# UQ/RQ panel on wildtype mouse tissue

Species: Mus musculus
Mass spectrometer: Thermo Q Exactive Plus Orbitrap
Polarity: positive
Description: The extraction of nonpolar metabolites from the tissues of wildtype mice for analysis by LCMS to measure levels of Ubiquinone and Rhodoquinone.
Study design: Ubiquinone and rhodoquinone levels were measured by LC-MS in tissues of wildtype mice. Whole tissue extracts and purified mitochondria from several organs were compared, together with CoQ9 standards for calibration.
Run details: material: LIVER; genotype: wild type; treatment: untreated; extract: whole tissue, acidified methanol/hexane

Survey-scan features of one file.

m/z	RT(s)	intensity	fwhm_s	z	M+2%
732.940	282	1.8e5	3	1	-
797.378	282	1.6e5	3	-	-
812.702	282	1.5e5	6	-	-
663.220	282	1.5e5	3	1	-
975.769	282	1.4e5	5	1	26
806.405	282	1.4e5	3	-	-
722.516	282	1.3e5	4	1	-
798.369	282	1.1e5	3	1	32
766.379	282	8.5e4	3	1	-
796.379	282	7.2e4	3	-	-
706.498	282	7.0e4	4	1	-
663.154	282	5.6e4	3	-	-
752.950	282	5.4e4	2	-	-
794.687	282	5.2e4	4	1	-
753.953	282	5.1e4	2	-	-
688.434	282	4.7e4	3	-	-
838.591	282	4.5e4	4	-	-
819.589	282	3.8e4	10	-	-
662.441	282	3.6e4	3	-	-
834.690	283	9.9e4	6	-	-
835.706	283	5.5e4	9	-	-
861.618	283	5.1e4	6	1	-
734.649	284	4.2e4	6	1	-
614.630	284	3.5e4	11	-	-
632.586	284	7.3e4	4	1	-
634.449	285	4.5e4	11	-	-
941.725	285	3.8e4	24	-	-
679.461	285	3.6e4	4	-	-
690.629	286	5.6e4	5	1	-
658.610	286	4.1e4	2	-	-
804.264	286	3.7e4	3	-	-
761.589	287	5.3e4	2	-	-
644.503	287	5.1e4	7	2	-
748.685	287	4.5e4	6	1	44
624.605	287	3.9e4	9	1	29
756.644	287	3.5e4	4	-	-
617.515	287	6.6e4	3	1	-
644.497	287	5.3e4	13	2	-
623.992	287	4.5e4	4	2	-
921.254	287	4.3e4	2	-	-
620.599	288	5.8e5	6	1	11
602.590	288	5.0e5	4	1	-
628.604	288	4.2e5	4	1	-
668.599	288	1.1e5	4	1	-
642.588	288	1.1e5	3	1	-
657.505	288	4.8e4	7	-	-
924.760	288	4.1e4	24	-	-
839.673	288	3.5e4	7	-	-
646.614	289	6.0e5	4	1	12
738.505	289	7.5e4	20	1	37
931.679	289	6.1e4	121	-	-
666.643	289	5.8e4	6	1	-
641.360	289	4.7e4	33	-	-
604.615	289	4.1e4	4	-	-
655.491	289	3.5e4	41	-	-
949.685	289	3.8e4	18	-	-
842.693	289	3.6e4	7	-	-
704.642	291	4.9e4	4	1	-
722.505	291	4.1e4	38	-	-
879.629	293	3.6e4	9	-	-
998.292	295	9.3e4	3	1	-
607.528	295	4.2e4	6	-	-
634.615	296	1.9e5	6	1	-
616.598	296	1.4e5	9	1	14
660.614	296	6.7e4	4	1	-
750.408	298	3.3e5	4	1	52
647.460	298	2.8e5	3	1	16
626.461	298	1.2e5	2	1	-
608.602	298	9.7e4	5	1	-
603.525	298	3.0e5	18	1	15
939.739	298	6.6e4	46	-	-
925.700	298	5.1e4	16	1	74
906.651	298	3.6e4	4	-	-
615.584	299	4.6e4	9	-	-
610.185	300	2.3e6	4	1	46
613.184	300	4.2e5	4	1	13
631.115	300	2.6e5	4	1	54
621.543	301	4.4e4	4	-	-
751.550	303	6.8e4	6	-	-
742.522	303	6.4e4	5	-	-
750.544	303	5.4e4	6	-	-
740.524	303	5.2e4	5	-	-
743.522	303	4.9e4	5	1	-
752.540	303	4.7e4	4	1	-
648.630	303	2.0e6	5	1	12
630.619	303	1.3e6	5	1	12
670.612	303	2.7e5	7	1	11
612.615	303	1.1e5	9	1	-
741.525	303	7.0e4	6	-	-
632.501	304	5.0e4	7	1	-
610.627	305	4.2e5	14	1	-
638.660	305	8.0e4	15	1	9
652.639	305	6.0e4	14	1	-
797.645	305	4.9e4	7	-	-
914.727	305	4.5e4	7	-	-
855.645	305	3.6e4	10	-	-
982.278	305	7.3e4	32	1	-
622.615	306	6.9e5	6	1	11
604.606	306	4.7e5	7	1	14
819.716	306	4.9e4	2	1	-
793.688	307	1.2e6	3	1	19
644.596	307	2.7e5	4	1	11
980.279	307	8.4e4	33	1	-
941.736	307	5.3e4	14	1	-
940.743	307	4.8e4	27	-	-
792.685	307	3.9e4	3	-	-
620.439	308	5.9e4	295	-	-
914.738	308	4.9e4	42	-	-
634.452	308	4.3e4	294	-	-
916.692	308	4.5e4	16	-	-
966.757	309	5.6e4	5	1	39
744.595	309	5.3e4	4	1	-
749.547	309	4.8e4	4	-	-
727.573	309	4.4e4	4	1	-
987.678	309	3.7e4	5	1	-
971.714	309	3.6e4	4	1	-
992.772	311	1.1e5	3	1	31
916.715	315	4.1e4	6	-	-
923.761	316	6.6e4	20	1	-
963.682	316	5.4e4	4	1	-
942.753	316	5.2e4	11	-	-
925.696	316	4.8e4	9	1	-
624.630	316	4.1e4	7	1	-
947.699	316	3.5e4	13	1	-
618.620	316	2.1e5	6	1	14
636.631	317	3.2e5	6	1	-
638.656	317	1.0e5	15	-	-
639.661	319	4.1e4	14	-	-
669.423	320	3.8e4	33	-	-
684.204	321	1.4e6	4	1	51
705.133	321	1.8e5	4	1	59
941.728	321	3.5e4	9	-	-
615.580	322	5.2e5	14	1	9
934.696	322	6.1e4	158	-	-
625.392	322	4.5e4	145	-	-
793.612	322	6.0e4	4	-	-
794.614	322	5.0e4	4	1	-
634.646	323	8.6e4	10	1	-
628.375	324	1.0e5	5	1	11
631.561	324	9.2e4	11	-	-
994.788	325	6.6e4	4	1	28
968.776	325	5.1e4	10	1	-
989.698	326	7.5e4	7	1	-
650.646	327	6.5e5	7	1	11
632.637	327	4.3e5	7	1	-
629.477	327	3.4e4	136	-	-
699.600	328	7.5e4	5	1	12
721.585	328	5.7e4	4	1	-
672.628	328	4.9e4	7	1	-
737.547	328	4.0e4	27	-	-
892.716	329	8.4e4	4	-	-
939.686	330	2.1e5	6	1	-
918.748	330	1.6e5	4	-	-
965.697	330	1.2e5	5	1	36
923.721	330	1.1e5	7	1	-
944.772	330	9.8e4	6	1	36
920.743	330	8.1e4	3	-	-
897.733	330	8.1e4	4	1	-
949.717	330	6.8e4	6	1	-
913.695	330	8.7e4	4	1	-
647.486	330	3.5e4	3	1	-
795.631	334	1.1e5	4	1	21
812.661	334	6.3e4	4	1	28
817.609	334	5.4e4	5	1	-
899.720	334	3.7e4	6	-	-
833.585	335	5.3e4	4	1	43
939.727	337	5.3e4	3	-	-
871.738	338	4.6e4	78	-	-
991.712	338	3.7e4	11	1	38
927.698	339	4.0e4	13	1	-
914.740	345	3.4e4	4	-	-
915.687	347	1.2e5	16	-	-
899.712	347	7.2e4	11	1	-
946.790	349	1.5e5	6	1	-
951.739	349	1.3e5	6	1	36
601.529	349	5.0e4	9	-	-
967.714	350	2.1e5	7	1	34
920.768	351	3.1e5	7	1	-
647.500	351	4.5e4	4	-	-
932.686	351	4.4e4	16	-	-
941.700	351	5.0e5	6	1	33
925.726	351	2.6e5	6	1	28
916.679	351	7.6e4	14	-	-
903.759	351	3.8e4	4	1	-
615.585	353	4.8e4	5	-	-
887.699	353	3.9e4	30	-	-
923.764	353	6.5e4	20	-	-
917.705	356	1.6e5	38	1	-
892.691	356	1.1e5	18	-	-
865.678	356	1.0e5	15	-	-
923.763	356	6.9e4	5	-	-
898.768	356	5.0e4	45	-	-
902.729	356	4.9e4	26	-	-
839.664	356	3.9e4	10	1	-
849.701	356	3.9e4	7	1	-
872.766	356	3.7e4	16	-	-
844.746	357	3.6e4	7	-	-
870.745	358	1.0e5	14	-	-
901.728	358	6.8e4	23	-	-
875.712	359	7.1e4	9	1	-
758.223	359	6.9e5	7	-	-
891.690	359	1.8e5	15	-	-
762.220	359	1.1e5	7	1	-
779.152	359	9.3e4	7	-	-
759.224	361	5.2e5	8	-	-
760.222	361	4.4e5	7	1	-
780.154	361	7.1e4	7	-	-
781.152	361	6.6e4	8	1	25
612.607	362	5.8e4	12	1	-
914.726	362	4.6e4	36	-	-
906.659	363	3.6e4	57	-	-
940.743	363	3.5e4	20	-	-
929.683	364	4.2e4	15	-	-
726.458	364	3.8e4	106	-	-
923.783	365	8.8e4	6	-	-
941.719	365	4.2e4	44	-	-
905.657	365	6.2e4	101	-	-
666.607	366	4.0e4	22	-	-
640.590	367	1.4e5	34	1	-
610.576	372	8.3e4	37	-	-
949.825	375	7.2e4	7	1	-
969.732	375	2.0e5	7	1	38
948.809	376	1.1e5	7	-	-
953.757	376	1.1e5	7	1	32
947.717	376	3.8e4	9	-	-
943.716	378	4.0e5	7	1	33
922.786	378	2.4e5	8	1	29
927.743	378	2.3e5	7	1	26
903.751	381	1.5e5	9	1	-
898.784	381	1.1e5	12	-	-
919.721	383	2.4e5	13	1	-
601.530	383	5.0e4	10	-	-
650.431	383	3.5e4	10	-	-
893.706	384	4.7e5	11	1	-
877.730	384	2.6e5	7	1	-
867.694	384	2.3e5	11	1	-
872.773	384	1.7e5	8	1	27
851.718	384	1.3e5	7	1	-
846.759	384	8.0e4	7	1	23
853.740	384	3.6e4	6	1	72
925.714	385	5.0e4	9	-	-
887.690	385	4.5e4	32	-	-
669.423	385	3.8e4	46	-	-
841.681	386	6.5e4	9	1	-
906.659	386	3.9e4	27	-	-
857.658	386	3.5e4	23	1	-
615.585	389	4.9e4	33	-	-
645.455	389	3.7e4	22	-	-
615.574	389	4.6e4	7	-	-
946.734	393	7.3e4	10	1	25
924.811	393	6.2e4	9	-	-
929.768	393	6.1e4	12	1	-
905.655	394	6.3e4	15	-	-
664.625	397	4.8e4	21	-	-
668.621	397	2.2e5	36	-	-
881.656	397	8.3e4	38	-	-
971.748	397	5.8e4	15	1	43
682.636	397	4.2e4	28	1	-
639.612	399	7.9e4	29	-	-
669.624	399	1.0e5	36	1	-
638.609	401	1.7e5	30	-	-
882.663	401	5.3e4	108	-	-
841.694	402	3.6e4	41	1	-
696.652	402	2.2e5	24	1	13
615.574	407	4.5e4	6	-	-
925.692	409	3.7e4	15	-	-
881.665	410	5.1e4	4	-	-
940.742	410	4.0e4	133	-	-
666.641	410	1.2e5	25	1	-
921.736	412	3.2e5	13	1	-
905.774	412	1.9e5	7	1	-
900.811	412	1.0e5	9	1	-
947.745	412	6.2e4	24	1	-
941.732	412	3.6e4	11	-	-
898.746	413	6.9e4	17	-	-
601.529	413	5.4e4	12	-	-
895.720	414	5.3e5	10	1	-
879.755	414	3.9e5	7	1	15
874.790	414	1.8e5	8	1	19
832.242	416	4.8e5	9	1	70
869.707	416	2.0e5	12	-	-
853.734	417	1.5e5	9	1	17
848.776	417	5.7e4	10	1	25
853.171	417	5.0e4	9	1	73
870.710	418	1.1e5	11	-	-
914.728	418	4.8e4	65	-	-
887.694	418	4.1e4	67	-	-
843.701	419	4.1e4	10	1	-
931.694	419	3.9e4	13	1	-
615.585	420	4.5e4	15	-	-
905.647	427	6.4e4	7	1	-
923.761	427	6.3e4	7	-	-
898.755	427	4.6e4	12	-	-
615.574	434	5.4e4	20	-	-
881.655	435	6.9e4	17	1	-
925.692	435	4.0e4	5	1	-
881.765	444	4.3e4	3	-	-
678.478	445	5.9e4	99	1	-
923.754	446	2.1e5	13	1	34
902.830	446	7.3e4	10	1	20
907.773	447	1.2e5	9	-	-
908.805	447	8.1e4	8	-	-
949.756	447	4.6e4	16	1	-
651.453	449	3.7e4	16	-	-
897.736	450	3.5e5	10	1	28
881.773	450	2.4e5	9	1	-
876.807	450	1.1e5	9	-	-
877.822	450	6.6e4	8	-	-
652.450	452	4.4e4	15	-	-
907.682	455	8.2e4	6	-	-
871.724	455	1.0e5	14	1	-
855.759	456	7.2e4	7	1	-
615.574	458	4.9e4	27	-	-
881.658	460	4.1e4	4	-	-
879.651	462	3.5e4	7	-	-
879.625	469	3.5e4	6	-	-
925.696	474	4.0e4	14	-	-
615.585	474	4.6e4	11	-	-
927.700	480	3.8e4	45	-	-
871.736	481	4.5e4	21	-	-
615.586	481	4.4e4	3	-	-
925.702	483	4.3e4	3	-	-
879.649	483	3.6e4	6	-	-
941.716	486	3.7e4	2	-	-
615.574	487	5.9e4	10	-	-
925.723	487	3.9e4	1	-	-
929.187	487	3.6e4	10	-	-
927.189	488	3.5e4	12	-	-
907.263	488	1.5e5	13	1	-
925.731	489	4.5e4	1	-	-
879.626	490	3.7e4	4	-	-
925.748	491	4.3e4	2	-	-
909.262	492	7.9e4	13	-	-
906.261	492	1.7e5	13	-	-
951.782	492	3.6e4	6	1	-
615.574	492	5.9e4	13	-	-
928.189	492	3.5e4	11	-	-
924.763	492	3.9e4	10	-	-
887.698	492	3.8e4	2	-	-
879.623	492	3.8e4	3	-	-
910.261	492	4.1e4	13	-	-
914.727	493	4.7e4	73	-	-
925.769	495	7.1e4	10	-	-
679.481	496	3.5e4	24	-	-
926.770	498	4.4e4	13	-	-
924.767	500	4.5e4	4	-	-
855.639	501	3.5e4	7	-	-
924.764	502	3.6e4	2	-	-
899.755	503	4.3e4	12	-	-
923.759	503	7.0e4	11	-	-
951.702	503	3.5e4	6	-	-
925.750	505	4.0e4	2	-	-
615.574	508	5.2e4	5	-	-
887.693	508	4.9e4	34	-	-
932.684	508	4.0e4	48	-	-
925.723	510	4.3e4	3	-	-
923.758	510	7.1e4	4	-	-
879.626	511	3.8e4	1	-	-
925.707	512	3.6e4	1	-	-
925.710	514	4.3e4	1	1	66
925.697	515	3.6e4	2	-	-
879.626	516	4.5e4	6	-	-
925.712	518	4.1e4	1	1	-
615.574	520	5.9e4	25	-	-
879.647	522	3.5e4	1	-	-
925.711	523	3.7e4	1	-	-
879.624	525	3.7e4	5	-	-
925.698	525	4.4e4	12	-	-
871.736	525	4.3e4	71	-	-
924.766	525	4.0e4	22	-	-
940.745	525	3.7e4	24	-	-
879.649	525	3.5e4	2	1	-
841.695	527	4.1e4	71	-	-
879.651	527	3.5e4	2	-	-
883.678	531	1.2e5	128	-	-
933.696	531	9.5e4	142	1	-
881.656	531	7.7e4	116	-	-
612.611	531	7.4e4	161	-	-
923.749	531	7.3e4	1	-	-
905.657	531	6.8e4	149	-	-
939.737	531	6.6e4	213	-	-
931.681	531	6.2e4	83	-	-
614.626	531	5.8e4	259	-	-
914.727	531	4.7e4	16	-	-
924.764	531	4.3e4	17	-	-
857.664	531	4.1e4	9	-	-
879.624	531	4.0e4	8	-	-
929.672	531	3.7e4	16	-	-
863.653	531	3.5e4	11	-	-
907.679	531	1.4e5	127	1	-
941.725	531	3.7e4	34	-	-
887.699	532	3.6e4	1	-	-
938.730	535	6.6e4	213	-	-
886.703	535	5.3e4	137	-	-
615.585	535	5.2e4	1	-	-
882.663	535	4.9e4	94	-	-
887.693	535	4.2e4	15	-	-
923.759	535	7.7e4	38	-	-
914.724	535	5.0e4	21	-	-
925.697	535	4.2e4	5	1	-
